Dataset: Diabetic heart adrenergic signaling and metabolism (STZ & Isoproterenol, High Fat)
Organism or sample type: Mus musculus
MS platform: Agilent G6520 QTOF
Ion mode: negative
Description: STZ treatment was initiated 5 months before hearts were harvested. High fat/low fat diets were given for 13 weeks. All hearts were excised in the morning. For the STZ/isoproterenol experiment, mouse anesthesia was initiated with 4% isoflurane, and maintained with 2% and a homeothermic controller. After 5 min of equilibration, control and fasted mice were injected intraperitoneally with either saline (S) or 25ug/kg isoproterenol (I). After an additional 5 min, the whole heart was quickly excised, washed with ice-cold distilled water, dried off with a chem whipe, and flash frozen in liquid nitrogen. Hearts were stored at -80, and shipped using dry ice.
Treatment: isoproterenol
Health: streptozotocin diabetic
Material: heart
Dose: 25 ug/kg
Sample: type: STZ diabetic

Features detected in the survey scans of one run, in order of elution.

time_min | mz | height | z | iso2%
19.88 | 171.063 | 2.5e3 | - | -
19.88 | 677.080 | 8.5e2 | - | -
19.88 | 693.045 | 8.0e2 | - | -
19.88 | 143.043 | 7.8e2 | - | -
19.90 | 366.917 | 3.3e3 | 1 | 22
19.90 | 270.932 | 1.9e3 | - | -
19.90 | 127.074 | 1.3e3 | - | -
19.90 | 354.036 | 9.6e2 | - | -
19.90 | 444.893 | 8.1e2 | - | -
19.91 | 348.908 | 1.2e3 | - | -
19.91 | 257.918 | 1.1e3 | - | -
19.91 | 289.936 | 9.8e2 | - | -
19.93 | 210.927 | 2.0e3 | - | -
19.93 | 310.893 | 1.4e3 | - | -
19.93 | 138.937 | 9.7e2 | - | -
19.93 | 365.919 | 8.2e2 | - | -
19.95 | 364.880 | 1.1e3 | - | -
19.96 | 233.918 | 2.9e3 | - | -
19.96 | 292.884 | 2.7e3 | - | -
19.96 | 234.915 | 2.7e3 | - | -
19.96 | 580.032 | 1.7e3 | - | -
19.96 | 312.898 | 1.1e3 | - | -
19.96 | 116.957 | 8.7e2 | - | -
19.96 | 308.068 | 8.2e2 | - | -
19.98 | 336.890 | 2.4e3 | - | -
19.98 | 643.101 | 1.1e3 | 1 | -
19.98 | 489.268 | 9.4e2 | - | -
20.00 | 434.287 | 9.6e2 | - | -
20.00 | 257.920 | 8.3e2 | - | -
20.01 | 455.087 | 2.4e3 | - | -
20.06 | 513.030 | 8.9e2 | - | -
20.06 | 314.957 | 8.1e2 | - | -
20.08 | 435.055 | 1.0e3 | - | -
20.08 | 597.992 | 8.7e2 | - | -
20.09 | 230.991 | 2.9e3 | - | -
20.09 | 421.972 | 1.6e3 | - | -
20.09 | 581.969 | 1.5e3 | 1 | -
20.09 | 200.985 | 9.9e2 | - | -
20.09 | 517.027 | 8.9e2 | - | -
20.09 | 359.090 | 8.8e2 | - | -
20.11 | 516.041 | 2.1e3 | - | -
20.11 | 773.044 | 1.3e3 | - | -
20.11 | 657.949 | 1.2e3 | - | -
20.11 | 176.929 | 7.8e2 | - | -
20.13 | 360.067 | 2.4e3 | - | -
20.13 | 639.942 | 1.6e3 | - | -
20.13 | 483.987 | 1.3e3 | - | -
20.13 | 408.011 | 1.1e3 | - | -
20.13 | 388.004 | 9.4e2 | - | -
20.13 | 735.060 | 7.9e2 | - | -
20.14 | 428.044 | 4.0e3 | - | -
20.14 | 732.061 | 2.0e3 | 1 | -
20.14 | 423.020 | 1.9e3 | - | -
20.14 | 390.012 | 1.6e3 | - | -
20.14 | 1084.122 | 1.6e3 | 1 | -
20.14 | 251.122 | 1.2e3 | - | -
20.14 | 563.961 | 1.2e3 | - | -
20.14 | 441.959 | 1.0e3 | - | -
20.16 | 737.065 | 2.2e3 | 1 | -
20.16 | 365.009 | 1.4e3 | - | -
20.16 | 754.064 | 1.4e3 | - | -
20.16 | 770.076 | 9.9e2 | - | -
20.18 | 653.126 | 1.9e3 | - | -
20.18 | 421.975 | 1.6e3 | - | -
20.18 | 1064.129 | 1.1e3 | - | -
20.18 | 730.104 | 9.7e2 | - | -
20.18 | 301.956 | 8.7e2 | - | -
20.18 | 791.020 | 8.4e2 | - | -
20.19 | 428.039 | 3.8e3 | - | -
20.19 | 1063.142 | 1.7e3 | - | -
20.19 | 445.971 | 1.3e3 | - | -
20.19 | 256.230 | 1.0e3 | - | -
20.19 | 795.026 | 8.5e2 | - | -
20.21 | 426.014 | 2.8e3 | 1 | -
20.21 | 704.137 | 1.8e3 | - | -
20.21 | 138.976 | 1.4e3 | - | -
20.21 | 449.022 | 1.2e3 | - | -
20.21 | 657.953 | 1.2e3 | 1 | -
20.21 | 1041.163 | 1.1e3 | 1 | -
20.23 | 419.977 | 3.7e3 | - | -
20.23 | 540.102 | 9.9e2 | 1 | -
20.23 | 789.020 | 9.9e2 | - | -
20.24 | 192.986 | 1.8e3 | - | -
20.24 | 372.044 | 1.8e3 | - | -
20.24 | 576.062 | 1.7e3 | - | -
20.24 | 432.009 | 1.5e3 | 1 | -
20.24 | 841.948 | 1.4e3 | - | -
20.24 | 386.014 | 1.3e3 | - | -
20.24 | 775.040 | 1.2e3 | - | -
20.24 | 1100.097 | 1.0e3 | - | -
20.24 | 938.981 | 1.0e3 | - | -
20.26 | 1040.159 | 2.7e3 | - | -
20.26 | 717.071 | 2.5e3 | 1 | -
20.26 | 509.987 | 2.1e3 | 1 | -
20.26 | 405.008 | 1.9e3 | - | -
20.26 | 1078.115 | 1.9e3 | 1 | -
20.26 | 639.937 | 1.6e3 | - | -
20.26 | 527.995 | 1.4e3 | - | -
20.26 | 107.034 | 8.9e2 | - | -
20.26 | 694.338 | 8.4e2 | - | -
20.28 | 701.090 | 2.3e3 | - | -
20.28 | 150.976 | 1.9e3 | - | -
20.28 | 525.963 | 8.5e2 | - | -
20.28 | 707.126 | 8.0e2 | - | -
20.29 | 604.055 | 2.1e3 | - | -
20.29 | 835.038 | 1.4e3 | - | -
20.29 | 588.059 | 1.2e3 | - | -
20.29 | 851.016 | 8.1e2 | - | -
20.31 | 813.059 | 2.3e3 | - | -
20.31 | 487.987 | 1.5e3 | - | -
20.31 | 815.036 | 8.4e2 | - | -
20.33 | 485.979 | 2.5e3 | - | -
20.33 | 459.039 | 1.6e3 | - | -
20.33 | 585.960 | 1.4e3 | 1 | -
20.33 | 545.945 | 1.2e3 | - | -
20.34 | 583.956 | 1.1e3 | - | -
20.34 | 683.933 | 1.0e3 | - | -
20.34 | 601.932 | 9.8e2 | - | -
20.36 | 459.989 | 2.1e3 | - | -
20.36 | 581.957 | 8.4e2 | - | -
20.38 | 121.027 | 2.3e3 | - | -
20.39 | 78.957 | 4.1e3 | - | -
20.39 | 114.930 | 1.8e3 | - | -
20.39 | 298.862 | 8.9e2 | - | -
20.41 | 165.014 | 1.4e3 | - | -
20.41 | 414.837 | 8.1e2 | - | -
20.43 | 1033.919 | 2.6e3 | 1 | 13
20.43 | 214.885 | 1.6e3 | - | -
20.43 | 165.017 | 1.1e3 | - | -
20.43 | 178.882 | 9.2e2 | - | -
20.44 | 232.903 | 3.7e3 | - | -
20.44 | 356.847 | 2.9e3 | - | -
20.44 | 505.249 | 1.1e3 | - | -
20.44 | 196.913 | 9.2e2 | - | -
20.48 | 394.838 | 2.2e3 | - | -
20.48 | 436.810 | 2.1e3 | - | -
20.48 | 158.926 | 1.6e3 | - | -
20.48 | 178.962 | 9.6e2 | - | -
20.48 | 291.023 | 9.0e2 | - | -
20.48 | 412.859 | 8.5e2 | - | -
20.49 | 96.967 | 2.8e3 | - | -
20.49 | 433.283 | 1.4e3 | - | -
20.49 | 531.262 | 8.3e2 | - | -
20.51 | 356.842 | 3.5e3 | - | -
20.51 | 330.877 | 2.2e3 | - | -
20.51 | 376.833 | 1.6e3 | - | -
20.51 | 476.813 | 1.2e3 | - | -
20.53 | 496.779 | 7.8e2 | - | -
20.54 | 336.879 | 3.0e3 | - | -
20.54 | 1017.949 | 2.3e3 | 1 | -
20.54 | 454.815 | 1.6e3 | - | -
20.54 | 678.006 | 8.3e2 | - | -
20.56 | 297.864 | 1.0e3 | - | -
20.56 | 273.002 | 9.3e2 | - | -
20.56 | 396.841 | 8.6e2 | - | -
20.58 | 156.931 | 3.0e3 | - | -
20.58 | 358.872 | 1.3e3 | - | -
20.58 | 282.245 | 9.2e2 | - | -
20.59 | 316.869 | 1.5e3 | - | -
20.59 | 282.247 | 8.0e2 | - | -
20.61 | 178.883 | 1.0e3 | - | -
20.61 | 138.927 | 8.1e2 | - | -
20.63 | 360.867 | 1.1e3 | - | -
20.63 | 200.942 | 1.0e3 | - | -
20.63 | 318.868 | 9.8e2 | - | -
20.64 | 434.816 | 2.9e3 | - | -
20.64 | 298.862 | 1.1e3 | - | -
20.64 | 514.771 | 1.0e3 | - | -
20.64 | 280.902 | 9.6e2 | - | -
20.64 | 398.844 | 8.5e2 | - | -
20.64 | 452.810 | 8.0e2 | - | -
20.66 | 118.948 | 2.7e3 | - | -
20.66 | 175.942 | 1.1e3 | - | -
20.66 | 340.869 | 1.1e3 | - | -
20.66 | 396.841 | 1.0e3 | - | -
20.66 | 412.852 | 8.1e2 | - | -
20.68 | 352.850 | 1.7e3 | - | -
20.68 | 237.898 | 1.2e3 | - | -
20.68 | 375.838 | 8.7e2 | - | -
20.69 | 274.875 | 1.5e3 | - | -
20.69 | 200.939 | 9.9e2 | - | -
20.69 | 999.902 | 8.2e2 | - | -
20.71 | 450.825 | 1.7e3 | - | -
20.71 | 260.904 | 1.2e3 | - | -
20.71 | 478.811 | 7.9e2 | - | -
20.72 | 214.887 | 1.6e3 | - | -
20.72 | 196.915 | 1.0e3 | - | -
20.72 | 428.841 | 8.8e2 | - | -
20.74 | 292.881 | 1.1e3 | - | -
20.74 | 256.898 | 1.0e3 | - | -
20.74 | 512.780 | 8.5e2 | - | -
20.74 | 256.230 | 8.4e2 | - | -
20.74 | 1001.898 | 8.4e2 | - | -
20.76 | 396.849 | 9.0e2 | - | -
20.76 | 456.826 | 8.5e2 | - | -
20.76 | 220.896 | 8.0e2 | - | -
20.77 | 238.895 | 9.3e2 | - | -
20.79 | 392.851 | 1.5e3 | - | -
20.79 | 291.023 | 1.1e3 | - | -
20.81 | 232.910 | 3.6e3 | - | -
20.81 | 434.809 | 2.8e3 | - | -
20.81 | 178.881 | 1.1e3 | - | -
20.82 | 276.885 | 1.7e3 | - | -
20.84 | 352.848 | 1.5e3 | - | -
20.84 | 433.282 | 1.4e3 | - | -
20.84 | 178.960 | 1.0e3 | - | -
20.86 | 315.875 | 1.3e3 | - | -
20.86 | 938.980 | 9.2e2 | - | -
20.87 | 347.043 | 1.2e3 | - | -
20.87 | 693.960 | 8.9e2 | - | -
20.89 | 330.886 | 2.2e3 | 1 | -
20.89 | 476.819 | 1.4e3 | 1 | -
20.92 | 452.814 | 8.4e2 | - | -
20.94 | 313.884 | 1.8e3 | - | -
20.94 | 261.002 | 1.1e3 | - | -
20.94 | 373.848 | 1.0e3 | - | -
20.96 | 152.923 | 1.4e3 | - | -
20.96 | 260.999 | 1.3e3 | - | -
20.96 | 260.909 | 1.1e3 | - | -
20.96 | 416.847 | 8.8e2 | - | -
20.97 | 338.879 | 1.8e3 | - | -
20.99 | 330.890 | 2.3e3 | - | -
20.99 | 295.874 | 1.6e3 | - | -
20.99 | 200.938 | 8.1e2 | - | -
21.01 | 262.999 | 3.4e3 | 1 | 13
21.01 | 133.002 | 8.5e2 | - | -
21.02 | 432.815 | 2.3e3 | - | -
21.02 | 235.907 | 2.2e3 | - | -
21.02 | 354.843 | 1.8e3 | - | -
21.02 | 398.845 | 1.4e3 | - | -
21.02 | 276.878 | 1.3e3 | - | -
21.02 | 959.956 | 9.7e2 | - | -
21.04 | 390.859 | 3.0e3 | - | -
21.07 | 260.906 | 1.1e3 | - | -
21.12 | 194.904 | 3.6e3 | - | -
21.14 | 332.857 | 1.0e3 | - | -
21.17 | 124.004 | 1.0e3 | - | -
21.19 | 259.913 | 9.4e2 | - | -
21.21 | 116.951 | 1.2e3 | - | -
21.22 | 156.937 | 1.3e3 | - | -
21.26 | 332.850 | 1.1e3 | - | -
21.26 | 280.230 | 1.0e3 | - | -
21.26 | 350.850 | 1.0e3 | - | -
21.27 | 396.855 | 1.6e3 | - | -
21.32 | 136.932 | 2.9e3 | - | -
21.32 | 366.880 | 9.9e2 | - | -
21.34 | 112.934 | 1.2e3 | - | -
21.35 | 176.894 | 8.5e2 | - | -
21.35 | 133.008 | 8.2e2 | - | -
21.40 | 214.909 | 2.3e3 | - | -
21.40 | 260.911 | 9.2e2 | - | -
21.42 | 370.860 | 8.5e2 | - | -
21.42 | 307.074 | 8.1e2 | - | -
21.44 | 292.884 | 3.9e3 | - | -
21.45 | 288.904 | 3.5e3 | - | -
21.45 | 364.880 | 2.0e3 | 1 | -
21.45 | 487.271 | 1.1e3 | - | -
21.47 | 233.918 | 4.1e3 | - | -
21.47 | 257.919 | 1.2e3 | - | -
21.49 | 580.031 | 1.5e3 | - | -
21.49 | 330.853 | 8.0e2 | - | -
21.50 | 310.894 | 2.4e3 | - | -
21.50 | 210.926 | 2.4e3 | - | -
21.52 | 461.262 | 1.3e3 | - | -
21.52 | 293.883 | 9.8e2 | - | -
21.55 | 312.898 | 1.7e3 | - | -
21.55 | 261.000 | 1.1e3 | - | -
21.57 | 335.895 | 1.1e3 | - | -
21.59 | 287.906 | 1.6e3 | - | -
21.60 | 338.883 | 8.0e2 | - | -
21.62 | 358.118 | 1.3e3 | - | -
21.62 | 344.102 | 8.2e2 | - | -
21.65 | 247.050 | 3.2e3 | - | -
21.65 | 261.065 | 2.2e3 | - | -
21.69 | 399.994 | 1.9e3 | - | -
21.69 | 440.018 | 1.7e3 | 1 | -
21.69 | 420.000 | 1.7e3 | - | -
21.69 | 725.093 | 1.2e3 | - | -
21.70 | 421.996 | 1.1e3 | - | -
21.70 | 466.013 | 7.9e2 | - | -
21.72 | 732.062 | 2.4e3 | - | -
21.72 | 580.960 | 2.0e3 | - | -
21.72 | 562.948 | 1.7e3 | 1 | -
21.72 | 138.935 | 8.8e2 | - | -
21.75 | 581.954 | 9.0e2 | 1 | -
21.75 | 138.975 | 7.8e2 | - | -
21.77 | 510.967 | 1.1e3 | 1 | -
21.77 | 432.993 | 9.0e2 | - | -
21.77 | 428.973 | 8.8e2 | - | -
21.79 | 733.027 | 2.1e3 | - | -
21.79 | 178.886 | 2.0e3 | - | -
21.79 | 426.979 | 2.0e3 | - | -
21.79 | 428.828 | 1.7e3 | - | -
21.79 | 117.926 | 1.6e3 | - | -
21.79 | 739.036 | 1.6e3 | 1 | -
21.79 | 1043.111 | 1.5e3 | 1 | -
21.79 | 1065.092 | 9.5e2 | 1 | -
21.80 | 210.994 | 3.0e3 | - | -
21.80 | 444.999 | 2.9e3 | - | -
21.80 | 270.881 | 1.8e3 | - | -
21.80 | 390.993 | 1.7e3 | 1 | -
21.80 | 524.935 | 1.0e3 | - | -
21.80 | 150.974 | 1.0e3 | - | -
21.80 | 310.978 | 8.4e2 | - | -
21.82 | 192.906 | 3.4e3 | - | -
21.82 | 177.891 | 3.0e3 | - | -
21.82 | 451.003 | 2.3e3 | - | -
21.82 | 466.983 | 1.6e3 | - | -
21.82 | 267.067 | 1.1e3 | - | -
21.82 | 132.897 | 9.0e2 | - | -
21.82 | 528.978 | 8.9e2 | - | -
21.82 | 350.040 | 8.8e2 | - | -
21.82 | 192.985 | 8.7e2 | - | -
21.84 | 159.887 | 2.8e3 | - | -
21.84 | 135.891 | 2.2e3 | - | -
21.84 | 385.987 | 1.1e3 | - | -
21.84 | 442.943 | 9.8e2 | - | -
21.84 | 197.896 | 8.9e2 | - | -
21.84 | 275.874 | 8.6e2 | - | -
21.84 | 376.847 | 8.4e2 | - | -
21.85 | 270.883 | 2.1e3 | - | -
21.85 | 174.897 | 8.0e2 | - | -
21.87 | 229.006 | 1.9e3 | - | -
21.87 | 420.960 | 9.5e2 | - | -
21.89 | 280.228 | 8.4e2 | - | -
21.92 | 357.075 | 1.2e3 | - | -
21.94 | 256.230 | 9.3e2 | - | -
21.95 | 388.985 | 8.1e2 | - | -
21.97 | 317.092 | 8.5e2 | - | -
21.98 | 303.076 | 2.1e3 | - | -
21.98 | 259.914 | 1.3e3 | - | -
21.98 | 285.064 | 1.2e3 | - | -
22.00 | 168.025 | 2.0e3 | - | -
22.00 | 96.007 | 1.2e3 | - | -
22.02 | 132.026 | 3.4e3 | - | -
22.02 | 311.042 | 1.8e3 | - | -
22.02 | 115.000 | 1.5e3 | - | -
22.02 | 173.053 | 1.3e3 | - | -
22.02 | 202.030 | 9.2e2 | - | -
22.02 | 176.039 | 8.9e2 | - | -
22.02 | 256.228 | 8.4e2 | - | -
22.03 | 336.008 | 3.5e3 | - | -
22.03 | 405.064 | 2.4e3 | - | -
22.03 | 227.061 | 1.4e3 | - | -
22.05 | 338.887 | 9.1e2 | - | -
22.07 | 214.909 | 1.4e3 | - | -
22.07 | 684.122 | 1.1e3 | - | -
22.07 | 370.858 | 8.0e2 | - | -
22.08 | 422.079 | 1.4e3 | - | -
22.08 | 357.080 | 1.1e3 | - | -
22.08 | 332.852 | 8.5e2 | - | -
22.10 | 330.567 | 2.8e3 | 2 | -
22.10 | 358.025 | 2.4e3 | - | -
22.10 | 320.043 | 2.0e3 | - | -
22.10 | 436.003 | 1.3e3 | - | -
22.10 | 282.244 | 9.3e2 | - | -
22.12 | 233.918 | 3.3e3 | - | -
22.12 | 156.940 | 1.2e3 | - | -
22.15 | 210.925 | 2.2e3 | - | -
22.15 | 686.106 | 1.3e3 | 1 | -
22.15 | 314.897 | 8.0e2 | - | -
22.17 | 310.894 | 2.2e3 | - | -
22.18 | 234.916 | 3.4e3 | - | -
22.18 | 366.877 | 1.1e3 | - | -
22.20 | 124.003 | 7.8e2 | - | -
22.22 | 292.884 | 4.0e3 | - | -
22.22 | 214.908 | 2.0e3 | - | -
22.22 | 294.881 | 8.7e2 | - | -
22.23 | 275.012 | 8.4e2 | - | -
22.25 | 288.902 | 3.9e3 | 1 | -
22.25 | 364.881 | 2.0e3 | - | -
22.25 | 666.061 | 1.2e3 | - | -
22.25 | 959.953 | 8.7e2 | - | -
22.27 | 293.885 | 1.1e3 | - | -
22.27 | 260.911 | 9.4e2 | - | -
22.28 | 687.034 | 1.2e3 | - | -
22.30 | 386.978 | 3.3e3 | 1 | -
22.30 | 309.001 | 2.4e3 | - | -
22.30 | 125.021 | 1.9e3 | - | -
22.30 | 464.956 | 8.5e2 | - | -
22.32 | 332.023 | 1.3e3 | - | -
22.32 | 385.984 | 8.2e2 | - | -
22.33 | 495.092 | 1.1e3 | 2 | -
22.35 | 346.047 | 1.4e3 | - | -
22.38 | 228.999 | 1.5e3 | - | -
22.40 | 377.987 | 8.1e2 | - | -
22.42 | 579.014 | 2.6e3 | - | -
22.45 | 378.981 | 3.0e3 | - | -
22.45 | 85.027 | 2.7e3 | - | -
22.45 | 425.082 | 2.0e3 | 1 | -
22.47 | 212.994 | 2.5e3 | - | -
22.47 | 280.228 | 9.5e2 | - | -
22.48 | 116.022 | 2.9e3 | - | -
22.48 | 169.001 | 1.1e3 | - | -
22.48 | 112.045 | 1.0e3 | - | -
22.48 | 134.032 | 7.9e2 | - | -
22.50 | 87.006 | 3.2e3 | - | -
22.50 | 154.990 | 2.3e3 | - | -
22.52 | 410.070 | 1.4e3 | - | -
22.53 | 67.017 | 1.5e3 | - | -
